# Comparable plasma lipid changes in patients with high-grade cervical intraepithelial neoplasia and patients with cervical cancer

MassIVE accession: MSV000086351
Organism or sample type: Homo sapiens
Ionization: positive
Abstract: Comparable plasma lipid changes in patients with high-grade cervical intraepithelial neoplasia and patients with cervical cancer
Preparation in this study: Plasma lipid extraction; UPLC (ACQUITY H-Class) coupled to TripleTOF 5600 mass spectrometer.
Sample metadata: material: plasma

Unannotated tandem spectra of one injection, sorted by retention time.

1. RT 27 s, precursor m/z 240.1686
(127.0861 80) (127.0925 61) (180.9714 61) (180.9752 80) (180.9790 100) (198.0840 39)
(240.1662 80)

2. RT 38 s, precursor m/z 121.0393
(59.0559 9) (61.0673 14) (61.0761 9) (62.9856 5) (66.0358 5) (77.0819 5)
(79.0732 5) (93.0429 19) (121.0386 100) (121.0417 52)

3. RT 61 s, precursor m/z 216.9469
(59.0613 10) (98.9799 16) (129.1264 10) (157.0240 10) (158.0117 100) (158.0171 47)
(216.9463 26)

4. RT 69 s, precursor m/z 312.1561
(227.0673 45) (227.0716 34) (245.2216 55) (263.2321 55) (263.2366 66) (270.1516 22)
(295.2653 55) (312.1550 100)

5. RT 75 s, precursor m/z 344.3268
(59.0623 34) (59.0667 28) (327.0724 50) (327.0775 84) (327.1976 100) (344.3221 66)
(344.3274 66)

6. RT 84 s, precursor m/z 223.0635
(149.0232 22) (177.0523 17) (207.0273 67) (207.0314 78) (207.0375 61) (223.0633 100)

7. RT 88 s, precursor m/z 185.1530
(82.0353 24) (83.0146 24) (84.0826 100) (144.0551 49)

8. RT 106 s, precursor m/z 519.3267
(59.0655 4) (184.0727 21) (519.3250 100)

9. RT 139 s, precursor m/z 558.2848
(88.1071 4) (549.8972 8) (558.2781 53) (558.2881 100)

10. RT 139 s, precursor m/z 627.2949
(279.2232 8) (542.3098 16) (542.3196 25) (542.3262 16) (565.3141 8) (627.2964 100)
(627.3035 75)

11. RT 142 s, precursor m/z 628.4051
(543.3238 17) (570.3037 13) (570.3341 35) (570.3408 39) (570.3510 100) (570.3577 61)
(628.4012 48) (628.4083 57)

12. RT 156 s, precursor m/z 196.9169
(113.0317 11) (152.9257 22) (155.0489 11) (155.0824 17) (196.9160 100) (196.9200 55)

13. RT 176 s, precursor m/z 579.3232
(496.3332 82) (570.9080 37) (579.3280 100)

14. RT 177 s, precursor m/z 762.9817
(701.2566 9) (762.9720 85) (762.9798 99) (762.9915 100)

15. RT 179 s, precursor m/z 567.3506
(104.1066 5) (422.3031 5) (461.7781 5) (463.9120 5) (464.2224 10) (479.9395 5)
(493.1219 5) (567.3425 65) (567.3493 75) (567.3560 100)

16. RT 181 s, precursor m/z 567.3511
(104.1066 4) (422.1323 4) (464.2016 9) (506.9001 4) (508.2912 4) (509.3524 4)
(511.3090 4) (551.3973 9) (567.3431 100) (567.3566 72)

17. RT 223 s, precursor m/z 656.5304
(59.0699 4) (639.4927 8) (656.5333 100)

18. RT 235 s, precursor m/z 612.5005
(525.3710 25) (595.4697 22) (612.4941 100)

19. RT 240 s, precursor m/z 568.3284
(465.2278 61) (524.3525 39) (524.3589 80) (524.3654 80) (524.3751 100) (533.4408 39)
(551.4534 80)

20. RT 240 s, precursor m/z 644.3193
(104.1053 8) (546.3392 24) (562.3262 8) (568.4034 8) (644.3127 100) (644.3234 64)

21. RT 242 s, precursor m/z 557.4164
(59.0668 6) (548.8846 18) (557.4114 100)

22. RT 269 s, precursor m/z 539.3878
(59.0722 6) (283.0495 11) (506.0981 11) (522.1317 11) (539.3828 100)

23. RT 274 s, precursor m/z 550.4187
(57.0748 8) (221.0820 15) (541.8882 15) (541.9080 38) (541.9146 23) (550.4203 100)

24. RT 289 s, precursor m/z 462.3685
(341.0161 16) (341.0240 31) (429.0831 42) (429.0948 21) (445.1014 31) (445.1133 47)
(445.1223 100) (445.1372 47) (453.8450 16)

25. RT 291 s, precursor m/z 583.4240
(59.0591 4) (59.0667 4) (215.1398 4) (415.9767 4) (463.9298 4) (521.8247 4)
(523.1230 4) (531.4154 4) (565.4052 8) (583.4299 100)

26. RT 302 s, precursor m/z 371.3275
(129.0506 66) (129.0538 55) (147.0614 34) (241.1736 45) (241.1824 34) (259.1784 22)
(259.1853 55) (371.3263 100)

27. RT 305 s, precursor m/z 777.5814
(125.0313 8) (358.0920 8) (693.0035 8) (715.7416 8) (715.8021 8) (777.5773 100)
(777.5931 82)

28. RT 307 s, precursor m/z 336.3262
(62.9978 20) (179.1829 39) (301.2872 80) (319.0899 39) (319.2742 39) (319.2944 80)
(319.3019 100)

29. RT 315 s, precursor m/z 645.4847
(90.0552 4) (159.0987 4) (559.9253 4) (645.4775 100) (645.4847 96) (645.4919 68)

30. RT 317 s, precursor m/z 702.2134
(223.0572 11) (371.0877 11) (445.1134 11) (667.1879 11) (684.5543 11) (702.2112 100)
